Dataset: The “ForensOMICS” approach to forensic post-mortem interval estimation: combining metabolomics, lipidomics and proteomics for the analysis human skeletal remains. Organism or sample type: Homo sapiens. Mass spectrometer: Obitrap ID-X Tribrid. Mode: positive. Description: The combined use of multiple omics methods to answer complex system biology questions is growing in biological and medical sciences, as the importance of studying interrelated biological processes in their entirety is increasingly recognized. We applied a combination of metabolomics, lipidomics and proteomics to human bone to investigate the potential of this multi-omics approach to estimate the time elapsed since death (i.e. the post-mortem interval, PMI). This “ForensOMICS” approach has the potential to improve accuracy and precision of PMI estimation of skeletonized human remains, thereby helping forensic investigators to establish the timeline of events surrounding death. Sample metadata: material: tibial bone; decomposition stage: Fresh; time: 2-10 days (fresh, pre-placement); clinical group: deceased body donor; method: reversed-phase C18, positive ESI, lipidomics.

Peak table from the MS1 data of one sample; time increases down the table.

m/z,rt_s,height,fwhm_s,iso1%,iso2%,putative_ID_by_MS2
822.7553,794,1.4e7,4,46,19,TG 48:1; C51H96O6 [M+NH4]+
820.7406,794,1.3e7,5,58,-,TG 48:2; C51H94O6 [M+NH4]+
898.7868,794,1.1e7,5,68,-,C55H105NNaO6+
733.5201,794,4.4e6,8,-,-,
813.5751,794,3.8e6,5,-,-,
377.3279,794,3.7e6,5,-,-,
876.8018,794,7.9e7,4,48,-,TG 52:2; C55H102O6 [M+NH4]+
902.8180,794,5.2e7,4,64,-,TG 54:3; C57H104O6 [M+NH4]+
424.3651,794,5.5e6,8,-,-,
704.0117,794,4.8e6,5,-,-,
770.0506,794,4.2e6,10,20,-,
928.8339,794,4.1e6,5,58,-,TG 56:4; C59H106O6 [M+NH4]+
906.7768,795,3.6e7,8,59,-,
932.7928,795,2.9e7,8,62,-,
904.7612,795,2.4e7,9,58,-,
934.8064,795,1.7e7,8,-,-,C57H104O8 [M+NH4]+
930.7775,795,1.5e7,8,58,-,
878.7453,795,1.3e7,8,-,-,
880.7596,795,1.1e7,8,70,-,
948.7872,795,1.0e7,9,64,-,
924.7875,795,8.8e6,8,-,-,
923.7759,795,7.5e6,10,-,-,
920.7560,795,7.3e6,8,65,-,
862.7504,795,6.7e6,8,-,-,
889.7699,795,6.2e6,9,-,-,
917.8007,795,5.8e6,8,-,-,
782.6522,795,5.8e6,8,57,-,
938.7654,795,5.4e6,8,61,-,
864.7655,795,5.0e6,9,-,-,
964.7822,795,5.0e6,8,-,-,
808.6681,795,4.9e6,9,-,-,
853.7315,795,4.5e6,8,-,-,
919.8166,795,3.9e6,10,-,-,
850.7135,795,3.8e6,8,-,-,
570.4592,799,1.5e7,8,29,6,
526.4330,799,1.5e7,8,34,6,
482.4070,799,1.3e7,8,-,-,
614.4855,799,1.3e7,8,32,9,
512.4173,799,1.0e7,8,26,-,
658.5121,799,9.9e6,8,35,8,
438.3806,799,9.3e6,8,-,-,
556.4434,799,8.5e6,8,30,-,
468.3912,799,8.5e6,3,31,-,
702.5383,799,7.7e6,8,34,-,
659.4832,799,7.6e6,12,-,-,
644.4964,799,6.3e6,11,28,-,
746.5648,799,5.3e6,13,31,-,
951.8074,799,4.9e6,8,-,-,
790.5907,799,4.1e6,5,-,-,
540.4487,799,4.0e6,8,34,-,
688.5225,799,4.0e6,10,37,-,
935.8102,799,8.5e6,13,-,-,
747.5357,799,5.8e6,15,-,-,
769.5490,799,5.3e6,16,42,-,
863.7540,799,3.6e6,7,-,-,
930.8501,800,5.9e7,5,64,-,
958.8811,800,8.9e6,5,66,28,TG 58:3; C61H112O6 [M+NH4]+
726.0248,800,5.7e6,3,18,-,
681.9982,800,4.5e6,9,-,-,
792.0638,800,4.1e6,16,48,-,
950.8025,800,8.4e6,8,-,-,
600.4699,800,6.4e6,8,-,-,
914.7818,800,5.8e6,3,-,-,C57H104NO7+
659.9852,800,5.4e6,9,45,-,
902.7451,800,5.3e6,7,-,-,
394.3544,800,3.8e6,3,-,-,
483.4103,800,3.8e6,8,-,-,
932.8635,801,4.6e7,9,54,20,
909.7921,802,9.9e6,11,-,-,C57H106O6 [M+Na]+
904.8344,802,2.6e8,7,63,25,TG 54:2; C57H106O6 [M+NH4]+
878.8186,802,1.1e8,6,60,20,TG 52:1; C55H104O6 [M+NH4]+
930.7772,803,1.3e7,3,63,-,
947.7753,803,4.0e6,3,-,-,
879.7477,804,7.8e6,7,-,-,
925.7912,804,4.6e6,3,-,-,
915.7847,804,3.8e6,3,-,-,
883.7750,804,3.7e6,10,-,-,C55H104O6 [M+Na]+
910.7955,805,4.7e6,10,38,-,
906.7757,808,4.0e7,2,63,-,
932.7914,808,3.1e7,2,-,-,
904.7602,808,2.4e7,2,67,-,
930.7764,808,1.8e7,2,61,-,
890.7807,808,1.6e7,2,55,-,
888.7656,808,1.4e7,2,54,-,C55H98O7 [M+NH4]+
922.7710,808,1.4e7,2,58,-,
878.7438,808,1.3e7,2,-,-,
948.7865,808,1.1e7,2,64,-,
946.7709,808,1.1e7,2,50,-,
916.7961,808,1.1e7,2,-,-,C57H102O7 [M+NH4]+
880.7585,808,1.1e7,2,84,-,
847.7591,808,1.0e7,2,-,-,
950.8011,808,9.7e6,2,61,-,
862.7494,808,9.1e6,2,44,-,
898.7857,808,8.7e6,2,-,-,C57H100O6 [M+NH4]+
892.7955,808,8.6e6,2,56,21,
920.7548,808,8.4e6,2,73,-,
914.7809,808,7.9e6,2,63,-,
918.8111,808,7.1e6,2,-,-,
902.7445,808,6.8e6,2,64,-,
925.7910,808,5.9e6,2,-,-,
